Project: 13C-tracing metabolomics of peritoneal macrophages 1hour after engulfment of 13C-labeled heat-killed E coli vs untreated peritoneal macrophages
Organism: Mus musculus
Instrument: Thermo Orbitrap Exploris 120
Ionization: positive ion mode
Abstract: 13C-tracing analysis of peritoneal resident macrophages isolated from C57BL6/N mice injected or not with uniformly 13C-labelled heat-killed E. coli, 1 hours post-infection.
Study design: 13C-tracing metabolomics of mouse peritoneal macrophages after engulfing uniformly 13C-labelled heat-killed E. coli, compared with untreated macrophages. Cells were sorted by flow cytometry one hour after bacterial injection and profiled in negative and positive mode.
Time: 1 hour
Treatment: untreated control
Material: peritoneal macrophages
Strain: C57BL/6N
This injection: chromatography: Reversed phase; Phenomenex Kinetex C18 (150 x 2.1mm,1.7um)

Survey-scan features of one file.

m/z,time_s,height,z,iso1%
160.074,222,7.0e4,-,-
136.062,222,6.8e4,-,-
807.572,222,2.5e5,-,-
243.942,222,2.3e5,-,-
825.542,222,8.2e4,-,-
311.929,222,7.5e4,-,-
379.917,222,6.8e4,-,-
536.200,222,6.2e4,-,-
69.045,222,5.0e5,-,-
794.568,222,2.8e5,-,-
782.061,222,2.8e5,-,-
771.069,222,1.8e5,-,-
118.123,222,1.5e5,-,-
105.043,222,6.4e4,-,-
88.112,223,1.7e6,-,-
90.977,223,1.6e6,-,-
158.964,223,1.2e6,-,-
362.926,223,7.3e5,-,-
294.939,223,6.3e5,-,-
430.914,223,6.0e5,-,-
116.144,223,4.8e5,-,-
216.923,223,4.0e5,-,-
498.901,223,3.3e5,-,-
566.889,223,1.9e5,-,-
194.118,223,1.7e5,-,-
352.898,223,1.6e5,-,-
809.085,223,1.5e5,1,66
218.920,223,1.3e5,-,-
242.925,223,1.2e5,-,-
116.082,223,1.2e5,-,-
420.885,223,1.2e5,-,-
684.203,223,1.1e5,1,52
796.108,223,9.5e4,-,-
820.584,223,6.3e4,-,-
508.857,223,6.1e4,-,-
756.552,223,1.3e6,1,50
780.552,223,1.2e6,1,63
810.601,223,1.2e6,1,48
123.965,223,9.6e5,-,-
103.956,223,8.9e5,-,-
768.552,223,8.7e5,2,47
850.555,223,8.2e5,1,50
150.128,223,6.6e5,1,9
725.558,223,6.1e5,1,49
728.521,223,5.7e5,1,42
795.575,223,5.3e5,2,71
835.667,223,5.0e5,1,53
783.069,223,4.7e5,-,-
770.569,223,4.5e5,-,-
876.571,223,4.3e5,1,61
794.606,223,3.7e5,1,66
105.954,223,3.7e5,-,-
806.568,223,3.6e5,-,-
213.142,223,3.3e5,-,-
834.601,223,3.3e5,-,-
822.523,223,3.1e5,1,49
724.526,223,3.0e5,1,40
122.097,223,2.9e5,-,-
798.542,223,2.7e5,-,-
86.952,223,2.7e5,-,-
145.979,223,2.5e5,-,-
772.622,223,2.2e5,1,47
766.573,223,2.1e5,-,-
836.616,223,2.0e5,1,56
718.539,223,1.9e5,-,-
758.062,223,1.9e5,1,59
176.143,223,1.7e5,-,-
792.590,223,1.7e5,-,-
848.539,223,1.7e5,1,67
816.589,223,1.6e5,1,51
740.558,223,1.6e5,-,-
742.537,223,1.5e5,-,-
774.639,223,1.5e5,-,-
918.542,223,1.3e5,1,65
742.573,223,1.3e5,1,61
89.843,223,1.2e5,-,-
756.046,223,1.2e5,-,-
836.540,223,1.2e5,1,56
809.116,223,1.1e5,1,65
766.538,223,1.1e5,-,-
796.507,223,1.1e5,-,-
87.064,223,1.0e5,-,-
440.869,223,1.0e5,-,-
741.527,223,9.1e4,-,-
745.054,223,8.3e4,-,-
772.525,223,7.9e4,-,-
716.560,223,7.7e4,-,-
829.569,223,7.6e4,-,-
792.552,223,6.5e4,-,-
813.685,223,1.4e6,1,50
706.539,223,1.3e6,1,48
746.571,223,1.2e6,1,48
746.606,223,1.0e6,1,43
768.589,223,6.6e5,1,47
84.510,223,6.5e5,-,-
785.590,223,6.0e5,-,-
304.894,223,5.5e5,-,-
771.575,223,4.4e5,2,61
118.086,223,3.9e5,-,-
744.591,223,3.9e5,1,39
744.555,223,3.7e5,1,52
728.559,223,3.5e5,1,47
752.559,223,3.4e5,1,53
720.591,223,3.3e5,-,-
87.401,223,3.3e5,-,-
787.668,223,3.2e5,1,52
718.575,223,3.1e5,1,52
832.583,223,3.0e5,1,44
720.555,223,3.0e5,1,35
140.068,223,3.0e5,-,-
81.395,223,2.9e5,-,-
188.024,223,2.9e5,-,-
84.622,223,2.8e5,-,-
804.552,223,2.6e5,-,-
731.607,223,2.4e5,-,-
482.361,223,2.4e5,-,-
774.601,223,2.3e5,1,77
773.589,223,2.1e5,-,-
795.068,223,1.9e5,-,-
796.622,223,1.9e5,-,-
770.608,223,1.8e5,1,66
814.634,223,1.8e5,1,69
372.882,223,1.6e5,-,-
811.670,223,1.6e5,1,52
730.576,223,1.6e5,-,-
785.653,223,1.6e5,1,71
84.286,223,1.4e5,-,-
87.512,223,1.3e5,-,-
81.619,223,1.3e5,-,-
856.584,223,1.3e5,1,43
799.670,223,1.2e5,-,-
809.650,223,1.2e5,-,-
81.507,223,1.1e5,-,-
770.511,223,1.1e5,1,43
824.559,223,9.8e4,-,-
650.440,223,8.9e4,-,-
759.638,223,8.2e4,-,-
692.560,223,6.4e4,-,-
333.425,224,4.7e5,-,-
168.920,224,1.4e5,-,-
385.333,224,1.3e5,-,-
131.534,224,1.7e6,-,-
398.340,224,3.5e5,2,72
209.946,224,3.1e5,-,-
800.552,224,2.5e5,-,-
73.532,224,9.5e5,-,-
131.035,224,8.6e5,-,-
143.958,224,5.2e5,-,-
399.740,224,4.9e5,-,-
314.850,224,4.7e5,-,-
355.876,224,4.7e5,-,-
94.546,224,4.2e5,-,-
172.956,224,1.2e6,-,-
378.735,224,1.1e6,2,35
413.266,224,1.1e6,-,-
112.517,224,9.0e5,-,-
95.044,224,6.5e5,-,-
296.965,224,6.4e5,-,-
174.953,224,6.1e5,-,-
391.284,224,6.1e5,-,-
156.989,224,5.3e5,-,-
123.040,224,4.2e5,-,-
391.743,224,3.6e5,-,-
288.889,225,1.5e6,-,-
400.748,225,1.5e6,-,-
203.022,225,1.4e6,-,-
151.035,225,1.2e6,-,-
537.726,225,1.1e6,-,-
538.723,225,1.0e6,-,-
449.726,225,8.7e5,-,-
357.823,225,8.3e5,-,-
651.681,225,6.6e5,-,-
400.845,225,5.8e5,-,-
473.713,225,5.7e5,-,-
553.687,225,5.4e5,-,-
473.849,225,5.2e5,-,-
412.748,225,5.2e5,-,-
504.345,225,5.0e5,-,-
860.511,225,5.0e5,-,-
488.728,225,4.7e5,-,-
219.033,225,3.8e5,-,-
433.772,225,3.2e5,-,-
464.722,225,1.6e6,-,-
364.797,225,1.6e6,-,-
505.749,225,1.6e6,1,27
405.824,225,1.5e6,-,-
371.315,225,1.5e6,-,-
264.873,225,1.5e6,-,-
204.020,225,1.5e6,-,-
112.528,225,1.4e6,-,-
428.269,225,1.4e6,-,-
100.011,225,1.4e6,-,-
404.827,225,1.4e6,-,-
401.245,225,1.3e6,-,-
400.765,225,1.3e6,-,-
325.923,225,1.3e6,-,-
504.752,225,1.3e6,-,-
132.035,225,1.3e6,-,-
479.713,225,1.1e6,-,-
318.792,225,1.0e6,-,-
414.763,225,1.0e6,-,-
331.914,225,9.7e5,-,-
431.824,225,9.6e5,-,-
358.822,225,9.1e5,-,-
419.756,225,9.0e5,2,70
255.939,225,8.6e5,-,-
137.998,225,8.2e5,-,-
406.758,225,8.1e5,-,-
462.728,225,7.4e5,-,-
336.803,225,7.4e5,-,-
345.931,225,7.2e5,-,-
133.530,225,7.2e5,-,-
391.796,225,7.0e5,-,-
366.798,225,6.8e5,-,-
167.986,225,6.6e5,-,-
300.920,225,6.6e5,-,-
254.148,225,6.6e5,-,-
474.211,225,6.1e5,-,-
115.979,225,5.9e5,-,-
433.807,225,5.9e5,-,-
200.972,225,5.6e5,-,-
185.997,225,5.5e5,-,-
487.219,225,5.5e5,-,-
424.766,225,5.4e5,-,-
483.770,225,5.4e5,-,-
206.018,225,5.3e5,-,-
94.547,225,5.1e5,-,-
650.683,225,5.0e5,-,-
413.756,225,4.2e5,-,-
113.518,225,4.2e5,-,-
270.920,225,3.7e5,-,-
787.545,225,3.7e5,2,79
92.503,225,3.7e5,-,-
144.957,225,3.4e5,-,-
435.809,225,3.4e5,-,-
392.742,225,3.3e5,-,-
400.241,225,3.3e5,-,-
187.981,225,3.0e5,-,-
388.343,225,2.9e5,-,-
307.188,225,2.9e5,-,-
392.793,225,2.7e5,-,-
169.977,225,1.6e6,-,-
463.726,225,1.5e6,-,-
312.943,225,1.5e6,-,-
400.266,225,1.5e6,-,-
184.001,225,1.4e6,-,-
112.518,225,1.3e6,-,-
407.249,225,1.3e6,-,-
493.231,225,1.3e6,-,-
420.265,225,1.3e6,-,-
393.242,225,1.3e6,-,-
291.885,225,1.3e6,-,-
406.250,225,1.3e6,-,-
480.224,225,1.3e6,-,-
441.811,225,1.2e6,-,-
332.911,225,1.2e6,-,-
245.865,225,1.1e6,-,-
143.997,225,9.9e5,-,-
466.207,225,9.9e5,-,-
160.970,225,9.6e5,-,-
399.265,225,9.4e5,-,-
290.887,225,9.3e5,-,-
418.748,225,8.9e5,-,-
501.235,225,8.9e5,2,62
363.801,225,8.6e5,-,-
145.954,225,8.1e5,-,-
223.015,225,8.0e5,-,-
429.213,225,7.9e5,2,47
128.951,225,7.8e5,-,-
163.491,225,7.2e5,-,-
100.932,225,7.0e5,-,-
143.981,225,6.8e5,-,-
105.520,225,6.5e5,-,-
484.770,225,6.0e5,-,-
494.812,225,6.0e5,-,-
400.250,225,5.9e5,-,-
197.001,225,5.8e5,-,-
414.254,225,5.7e5,2,67
419.766,225,5.7e5,-,-
455.826,225,5.7e5,-,-
130.977,225,5.4e5,-,-
199.003,225,5.2e5,-,-
309.895,225,5.2e5,-,-
479.723,225,5.2e5,-,-
155.974,225,5.1e5,-,-
119.535,225,5.1e5,-,-
408.272,225,4.9e5,-,-
478.716,225,4.9e5,2,81
157.988,225,4.7e5,-,-
96.961,225,4.5e5,-,-
67.996,225,4.1e5,-,-
500.736,225,4.1e5,-,-
162.994,225,4.0e5,-,-
259.894,225,3.9e5,-,-
77.500,225,1.4e6,-,-
68.495,225,1.4e6,-,-
488.227,225,1.2e6,-,-
142.991,225,1.2e6,-,-
172.006,225,1.2e6,-,-
154.486,225,1.1e6,-,-
417.847,225,9.8e5,-,-
100.014,225,9.5e5,-,-
174.999,225,8.6e5,-,-
86.506,225,8.2e5,-,-
441.277,225,7.7e5,-,-
478.329,225,7.7e5,-,-
228.008,225,7.2e5,-,-
91.028,225,7.2e5,-,-
137.000,225,7.1e5,-,-
354.136,225,6.9e5,-,-
503.754,225,6.9e5,-,-
122.964,225,6.9e5,-,-
123.049,225,6.4e5,-,-
91.006,225,5.6e5,-,-
411.758,225,5.2e5,-,-
131.032,225,5.1e5,-,-
467.706,225,4.3e5,-,-
427.771,225,4.3e5,-,-
492.731,225,4.3e5,-,-
427.261,225,4.0e5,-,-
142.978,225,3.8e5,-,-
495.239,225,3.7e5,-,-
554.188,225,3.5e5,-,-
433.307,225,3.1e5,-,-
222.032,225,3.0e5,-,-
119.029,226,1.1e6,-,-
129.536,226,9.9e5,-,-
117.530,226,9.6e5,-,-
107.020,226,8.8e5,-,-
120.026,226,5.0e5,-,-
108.518,226,4.1e5,-,-
102.536,226,1.3e6,-,-
428.771,226,8.7e5,-,-
432.764,226,7.6e5,2,83
175.492,226,5.9e5,-,-
157.006,226,5.7e5,-,-
442.313,226,5.6e5,-,-
433.298,226,5.3e5,-,-
161.995,226,5.2e5,-,-
77.001,226,5.1e5,-,-
450.228,226,4.6e5,-,-
119.528,226,4.5e5,-,-
484.268,226,1.3e6,1,30
343.286,226,1.0e6,2,41
178.991,226,9.2e5,-,-
213.946,226,7.7e5,-,-
401.267,226,7.4e5,-,-
420.290,226,6.9e5,-,-
272.914,226,4.8e5,-,-
313.929,226,4.4e5,-,-
386.732,226,4.4e5,-,-
412.766,226,3.6e5,-,-
398.766,226,2.8e5,-,-
422.273,227,7.9e5,-,-
101.509,227,6.7e5,-,-
401.747,227,6.5e5,-,-
117.960,227,6.5e5,-,-
413.780,227,6.1e5,-,-
108.023,227,6.0e5,-,-
281.651,227,5.5e5,-,-
163.984,227,5.0e5,-,-
137.038,227,4.7e5,-,-
379.236,227,3.8e5,-,-
407.346,227,3.6e5,-,-
193.504,227,3.1e5,-,-
116.524,227,1.4e6,-,-
158.986,227,7.3e5,-,-
125.530,227,5.7e5,-,-
427.298,227,4.9e5,-,-
348.644,227,3.4e5,-,-
107.518,227,9.8e5,-,-
149.988,227,7.4e5,-,-
132.975,227,2.8e5,-,-
177.980,227,3.8e5,-,-
173.001,227,3.2e5,-,-
125.964,227,2.8e5,-,-
115.964,228,1.3e6,-,-
126.972,228,1.1e6,-,-
119.026,228,5.7e5,-,-
704.579,228,3.1e5,-,-
111.023,228,1.1e6,-,-
105.016,228,3.4e5,-,-
247.943,228,5.9e5,-,-
110.012,228,5.2e5,-,-
131.930,228,3.1e5,-,-
78.500,228,2.9e5,-,-
318.887,228,9.5e5,-,-
168.999,228,2.4e5,-,-
199.975,229,3.3e5,-,-
275.938,229,2.8e5,-,-
130.159,229,2.3e5,-,-
153.998,229,2.0e5,-,-
486.961,229,6.6e5,-,-
154.994,229,6.1e5,-,-
161.970,229,1.9e5,-,-
98.016,229,6.4e5,-,-
83.060,229,3.4e5,-,-
249.939,229,3.2e5,-,-
277.860,229,2.6e5,-,-
154.486,229,2.6e5,-,-
